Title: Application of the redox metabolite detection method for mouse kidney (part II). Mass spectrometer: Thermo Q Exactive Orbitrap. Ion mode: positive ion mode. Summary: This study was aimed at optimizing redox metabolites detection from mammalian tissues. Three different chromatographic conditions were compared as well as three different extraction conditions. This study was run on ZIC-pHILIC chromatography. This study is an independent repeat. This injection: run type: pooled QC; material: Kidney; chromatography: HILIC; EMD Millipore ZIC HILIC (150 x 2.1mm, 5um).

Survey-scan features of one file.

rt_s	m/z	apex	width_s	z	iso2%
333	92.110	5.2e4	18	-	-
333	233.174	3.8e4	13	-	-
333	316.188	3.7e4	10	-	-
334	321.042	3.0e5	16	-	-
334	261.121	1.4e5	21	-	-
334	410.969	6.8e4	27	-	-
334	337.016	6.3e4	13	-	-
336	298.114	2.9e5	19	-	-
336	320.045	8.4e4	16	-	-
336	145.099	5.9e4	22	-	-
336	176.066	5.2e4	13	-	-
336	158.081	4.9e4	25	-	-
336	194.154	4.5e4	6	-	-
336	521.381	4.2e4	16	-	-
336	428.275	4.0e4	12	-	-
337	316.086	2.1e5	19	-	-
337	411.147	8.6e4	12	-	-
337	442.209	7.6e4	13	-	-
337	244.129	5.5e4	21	-	-
337	351.095	5.3e4	19	-	-
337	783.571	4.0e4	12	-	-
339	241.999	2.4e5	19	-	-
339	367.005	2.3e5	33	-	-
339	229.118	1.2e5	58	-	-
339	233.042	1.2e5	16	-	-
339	414.177	1.2e5	12	-	-
339	226.118	1.1e5	24	-	-
339	281.086	7.5e4	16	-	-
339	286.212	5.7e4	31	-	-
339	315.090	5.1e4	16	-	-
339	399.019	4.8e4	16	-	-
339	277.094	4.1e4	12	-	-
339	118.068	4.1e4	9	-	-
339	264.170	4.0e4	16	-	-
340	162.068	4.1e5	21	-	-
340	200.032	3.0e5	13	-	-
340	259.103	2.5e5	21	-	-
340	180.087	1.3e5	21	-	-
340	219.169	1.2e5	12	-	-
340	166.047	8.3e4	9	-	-
340	319.140	6.8e4	10	-	-
340	205.086	4.5e4	21	-	-
340	518.432	4.2e4	12	-	-
340	117.959	4.1e4	21	-	-
342	344.118	1.7e5	16	-	-
342	85.028	1.5e5	10	-	-
342	127.039	7.2e4	25	-	-
342	248.007	6.7e4	33	-	-
342	147.080	5.1e4	13	-	-
342	343.121	4.8e4	13	-	-
342	131.118	4.1e4	10	-	-
342	294.206	4.1e4	13	-	-
342	154.086	4.0e4	15	-	-
342	354.124	3.6e4	15	-	-
343	233.113	1.6e5	18	-	-
343	240.053	6.9e4	12	-	-
345	232.129	1.4e5	18	-	-
345	463.146	9.7e4	19	-	-
345	162.061	8.0e4	13	-	-
345	617.179	7.7e4	27	-	-
345	241.079	7.0e4	15	-	-
345	153.127	5.3e4	13	-	-
345	358.191	4.5e4	7	-	-
346	205.120	1.1e5	7	-	-
346	177.091	7.2e4	76	-	-
346	327.141	6.0e4	7	-	-
348	452.139	4.0e5	12	-	-
348	219.097	3.3e5	18	-	-
348	389.090	1.1e5	13	-	-
348	120.089	7.7e4	31	-	-
348	201.160	7.3e4	16	-	-
348	156.138	7.0e4	30	-	-
348	380.337	6.3e4	137	-	-
349	207.130	1.1e5	12	-	-
349	328.136	8.4e4	9	-	-
349	400.207	6.8e4	15	-	-
349	129.139	6.5e4	36	-	-
349	118.050	6.2e4	10	-	-
349	186.185	5.7e4	27	-	-
350	204.132	4.5e5	10	-	-
350	144.065	3.3e5	19	-	-
350	186.112	3.1e5	21	-	-
350	362.217	1.2e5	16	-	-
350	135.080	8.9e4	25	-	-
350	215.158	8.4e4	45	-	-
350	228.207	8.3e4	39	-	-
350	142.086	7.8e4	18	-	-
350	113.107	7.5e4	111	-	-
352	163.073	3.9e5	16	-	-
352	427.108	2.6e5	25	-	-
352	228.232	2.2e5	393	-	-
352	474.120	1.3e5	13	-	-
352	117.102	9.4e4	121	-	-
352	222.014	9.2e4	16	-	-
352	137.059	8.8e4	7	-	-
352	184.064	8.0e4	9	-	-
352	312.167	7.1e4	13	-	-
352	188.176	7.1e4	79	-	-
353	267.134	3.4e5	18	-	-
353	472.124	1.9e5	21	-	-
353	115.964	9.3e4	108	-	-
355	202.119	3.9e5	22	-	-
355	141.066	3.8e5	16	-	-
355	119.085	3.8e5	25	-	-
355	85.028	3.7e5	15	-	-
355	128.107	1.9e5	25	-	-
355	102.091	1.6e5	21	-	-
355	173.056	1.5e5	34	-	-
355	183.078	1.5e5	12	-	-
355	376.048	1.1e5	10	-	-
356	373.061	4.0e5	18	-	-
356	270.085	3.9e5	19	-	-
356	205.121	2.7e5	15	-	-
356	418.119	2.1e5	21	-	-
356	374.063	1.9e5	125	-	-
356	119.035	1.6e5	10	-	-
356	401.058	1.6e5	12	-	-
356	399.347	8.3e4	19	-	-
358	313.051	3.5e5	24	-	-
358	246.108	2.5e5	12	-	-
358	342.177	2.3e5	18	-	-
358	127.073	1.9e5	16	-	-
358	112.050	1.5e5	25	-	-
358	209.153	1.2e5	132	-	-
358	328.011	1.2e5	46	-	-
358	235.913	1.0e5	16	-	-
358	304.175	9.4e4	10	-	-
358	73.065	7.5e4	126	-	-
359	321.202	4.1e5	12	-	-
359	137.050	3.4e5	16	-	-
359	395.044	1.6e5	18	-	-
359	137.002	1.3e5	13	-	-
359	172.169	9.8e4	186	-	-
359	204.088	9.7e4	19	-	-
361	279.159	2.4e5	309	-	-
361	100.112	2.2e5	70	-	-
361	218.113	1.6e5	48	-	-
361	678.291	1.2e5	19	-	-
361	106.086	9.9e4	34	-	-
362	176.139	2.3e5	27	-	-
362	400.182	1.7e5	21	-	-
362	358.980	9.1e4	13	-	-
364	372.066	2.1e5	138	-	-
364	191.175	2.0e5	18	-	-
364	199.169	1.7e5	287	-	-
364	151.112	9.1e4	37	-	-
364	438.379	8.5e4	25	-	-
365	372.151	3.0e5	28	-	-
365	473.178	2.5e5	19	-	-
365	149.117	1.9e5	103	-	-
365	434.335	1.6e5	27	-	-
365	282.221	1.2e5	51	-	-
365	288.191	1.0e5	15	-	-
365	174.113	8.3e4	21	-	-
367	380.241	1.0e5	39	-	-
367	113.060	1.0e5	19	-	-
367	230.140	9.6e4	106	-	-
367	251.000	9.3e4	52	-	-
367	617.180	8.4e4	103	-	-
367	214.191	6.9e4	70	-	-
368	257.147	1.8e5	16	-	-
368	144.927	1.4e5	106	-	-
368	89.060	8.9e4	18	-	-
368	120.055	8.5e4	34	-	-
370	140.068	1.5e5	18	-	-
370	532.384	9.1e4	19	-	-
370	294.227	8.3e4	103	-	-
370	208.191	7.5e4	99	-	-
370	342.118	6.4e4	15	-	-
371	118.094	4.0e5	22	-	-
371	218.138	2.2e5	19	-	-
371	104.053	1.6e5	18	-	-
371	166.086	1.5e5	15	-	-
371	416.373	1.0e5	57	-	-
373	234.144	2.4e5	18	-	-
373	151.096	1.1e5	87	-	-
373	203.183	1.1e5	16	-	-
373	171.100	1.0e5	115	-	-
373	424.363	5.5e4	54	-	-
374	211.069	2.7e5	16	-	-
374	219.174	2.6e5	393	-	-
374	421.335	2.5e5	328	-	-
374	172.060	2.3e5	22	-	-
374	102.055	1.5e5	28	-	-
374	243.053	1.4e5	16	-	-
374	313.143	1.4e5	366	-	-
374	227.079	1.2e5	13	-	-
374	209.153	1.1e5	155	-	-
374	135.080	8.6e4	15	-	-
376	506.053	3.1e5	18	-	-
376	359.144	2.1e5	18	-	-
376	251.069	1.5e5	19	-	-
376	361.366	1.1e5	13	-	-
376	489.398	9.5e4	97	-	-
376	113.107	8.4e4	21	-	-
376	361.015	8.4e4	15	-	-
376	151.112	8.3e4	94	-	-
376	902.815	8.0e4	21	-	-
376	240.096	7.2e4	31	-	-
376	528.035	6.5e4	7	-	-
376	156.138	6.5e4	61	-	-
376	105.954	6.1e4	25	-	-
376	336.311	6.0e4	42	-	-
377	387.176	2.2e5	19	-	-
377	545.461	1.4e5	102	-	-
377	285.200	1.1e5	67	-	-
377	116.053	9.4e4	99	-	-
377	233.003	8.2e4	9	-	-
377	250.086	6.4e4	97	-	-
377	389.058	6.0e4	12	-	-
377	684.202	5.6e4	91	-	-
377	234.185	5.4e4	93	-	-
377	313.176	4.7e4	93	-	-
379	210.196	7.8e4	34	-	-
379	139.123	7.6e4	48	-	-
379	904.830	6.9e4	10	-	-
379	248.136	6.5e4	12	-	-
379	465.377	6.3e4	99	-	-
379	205.086	5.9e4	12	-	-
379	417.238	3.8e4	22	-	-
380	210.061	1.8e5	43	-	-
380	806.569	6.4e4	88	-	-
380	212.164	6.2e4	94	-	-
380	162.112	6.0e4	33	-	-
380	268.190	5.4e4	91	-	-
380	265.180	4.3e4	15	-	-
380	262.143	4.2e4	9	-	-
380	212.212	3.9e4	9	-	-
380	100.039	3.4e4	12	-	-
382	339.059	3.5e5	21	1	-
382	203.103	2.7e5	19	-	-
382	176.128	1.2e5	18	-	-
382	214.180	1.1e5	157	-	-
382	236.998	8.7e4	37	-	-
382	149.013	7.1e4	57	-	-
382	121.966	7.0e4	88	-	-
382	488.358	6.7e4	48	-	-
382	876.800	5.6e4	48	-	-
382	203.139	4.6e4	15	-	-
382	280.105	3.9e4	6	-	-
382	473.321	3.7e4	9	-	-
383	316.175	1.4e5	21	-	-
383	448.291	9.0e4	75	-	-
383	361.040	8.6e4	16	-	-
383	437.346	7.3e4	70	-	-
383	146.081	6.3e4	24	-	-
383	73.065	6.2e4	155	-	-
383	149.060	4.8e4	27	-	-
383	193.002	4.3e4	90	-	-
383	114.055	4.0e4	10	-	-
383	336.105	3.9e4	9	-	-
385	238.092	6.4e4	36	-	-
385	74.060	3.4e4	18	-	-
386	249.101	1.6e5	112	-	-
386	423.197	1.5e5	24	-	-
386	258.108	5.1e4	21	-	-
386	287.221	4.9e4	91	-	-
386	493.408	3.5e4	12	-	-
388	136.043	4.9e4	13	-	-
388	256.175	4.0e4	28	-	-
388	312.992	3.8e4	12	-	-
388	252.123	3.6e4	16	-	-
388	493.350	3.5e4	30	-	-
389	119.016	1.9e5	18	-	-
389	201.087	7.2e4	24	-	-
389	466.203	4.1e4	12	-	-
389	168.123	3.9e4	52	-	-
389	269.113	3.7e4	24	-	-
389	111.055	3.5e4	11	-	-
391	209.018	4.0e5	18	-	-
391	148.025	5.5e4	97	-	-
391	212.104	4.2e4	10	-	-
391	177.054	4.1e4	16	-	-
391	164.092	4.0e4	28	-	-
391	139.075	3.4e4	17	-	-
392	244.092	3.5e5	21	-	-
392	186.076	2.7e5	27	-	-
392	277.199	2.2e5	204	-	-
392	232.094	2.0e5	18	-	-
392	112.050	1.6e5	22	-	-
392	231.000	1.6e5	16	-	-
392	141.066	1.1e5	22	-	-
392	199.063	9.1e4	18	-	-
392	195.061	6.8e4	25	-	-
392	407.999	6.5e4	37	-	-
392	286.996	5.1e4	18	-	-
392	348.070	4.2e4	19	-	-
392	664.462	3.8e4	36	-	-
392	309.227	3.7e4	16	-	-
392	850.784	3.7e4	19	-	-
392	283.165	3.6e4	22	-	-
392	874.784	3.5e4	15	-	-
394	267.155	3.0e5	24	-	-
394	191.103	2.2e5	22	-	-
394	252.159	1.0e5	157	-	-
394	74.097	8.0e4	22	-	-
394	184.181	6.9e4	79	-	-
394	198.087	4.5e4	15	-	-
394	334.974	3.9e4	12	-	-
394	807.572	3.6e4	13	-	-
394	476.198	3.5e4	21	-	-
395	260.053	1.5e5	27	-	-
395	266.074	1.1e5	21	-	-
395	144.138	7.5e4	66	-	-
395	226.159	3.7e4	14	-	-
395	464.144	3.7e4	36	-	-
397	159.076	1.9e5	21	-	-
397	318.166	1.2e5	18	-	-
397	289.175	5.2e4	24	-	-
397	282.048	3.5e4	12	-	-
397	468.389	3.5e4	15	-	-
397	173.137	3.5e4	12	-	-
398	508.276	1.8e5	18	1	-
398	275.160	8.5e4	19	-	-
398	838.164	6.1e4	19	-	-
398	178.035	5.7e4	84	-	-
398	340.972	5.4e4	27	-	-
398	358.200	4.1e4	21	-	-
398	257.152	4.0e4	10	-	-
398	316.188	3.8e4	34	-	-
398	431.384	3.7e4	54	-	-
398	265.180	3.7e4	28	-	-
398	187.144	3.6e4	24	-	-
400	322.187	6.8e4	25	-	-
400	274.128	3.6e4	15	-	-
401	360.201	3.4e4	19	-	-
403	119.086	3.7e5	55	-	-
403	295.129	2.0e5	25	-	-
403	174.998	2.0e5	22	-	-
403	229.154	1.5e5	19	-	-
403	196.980	5.5e4	34	-	-
403	451.007	5.4e4	12	-	-
403	292.175	4.9e4	22	-	-
403	183.102	4.6e4	43	-	-
403	460.269	4.4e4	42	-	-
403	400.887	4.1e4	52	-	-
403	367.143	3.8e4	12	-	-
404	267.058	1.6e5	19	-	-
404	303.082	5.0e4	16	-	-
404	245.161	4.7e4	18	-	-
404	619.163	4.1e4	16	-	-
404	147.080	4.0e4	22	-	-
404	101.060	3.9e4	31	-	-
404	185.154	3.4e4	28	-	-
406	175.023	2.8e5	19	-	-
406	224.113	1.3e5	45	-	-
406	187.058	8.6e4	21	-	-
406	182.048	7.1e4	15	-	-
406	220.118	6.5e4	25	-	-
406	217.068	5.7e4	21	-	-
406	245.077	5.3e4	16	-	-
406	189.123	4.5e4	39	-	-
406	244.118	3.9e4	30	-	-
406	189.073	3.8e4	12	-	-
406	177.055	3.6e4	18	-	-
406	380.337	3.6e4	21	-	-
407	153.041	2.7e5	21	-	-
407	187.108	1.1e5	25	-	-
407	190.996	5.9e4	15	-	-
407	246.094	5.3e4	25	-	-
407	224.185	4.1e4	46	-	-
407	253.180	3.7e4	84	-	-
407	185.117	3.4e4	12	-	-
409	194.048	3.8e5	36	-	-
409	301.150	1.7e5	18	-	-
409	190.012	9.0e4	19	-	-
409	198.098	8.9e4	18	-	-
409	282.083	6.7e4	18	-	-
409	215.158	5.8e4	102	-	-
410	204.134	2.1e5	19	1	-
410	197.005	1.3e5	19	-	-
410	185.165	8.2e4	39	-	-
410	218.987	6.4e4	21	-	-
410	168.946	4.3e4	54	-	-
410	115.095	3.7e4	7	-	-
410	300.201	3.4e4	46	-	-
412	170.165	7.4e4	85	-	-
412	254.175	4.8e4	49	-	-
412	234.918	4.2e4	75	-	-
412	237.170	4.0e4	9	-	-
412	186.185	3.6e4	31	-	-
412	234.149	3.5e4	22	-	-
413	148.097	3.7e5	18	-	-
413	221.110	3.2e5	6	-	-
413	282.119	3.1e5	22	-	-
413	304.102	6.6e4	15	-	-
413	197.053	5.5e4	10	-	-
413	456.162	4.9e4	15	-	-
413	232.169	4.9e4	91	-	-
413	197.154	4.6e4	36	-	-
413	332.279	4.5e4	24	-	-
413	218.139	4.3e4	9	-	-
413	217.082	4.3e4	12	-	-
413	248.113	4.2e4	57	-	-
413	245.222	3.8e4	39	-	-
413	165.091	3.4e4	31	-	-
415	127.050	3.9e5	19	-	-
415	119.085	3.2e5	12	-	-
415	188.128	2.5e5	21	-	-
415	172.037	1.5e5	18	-	-
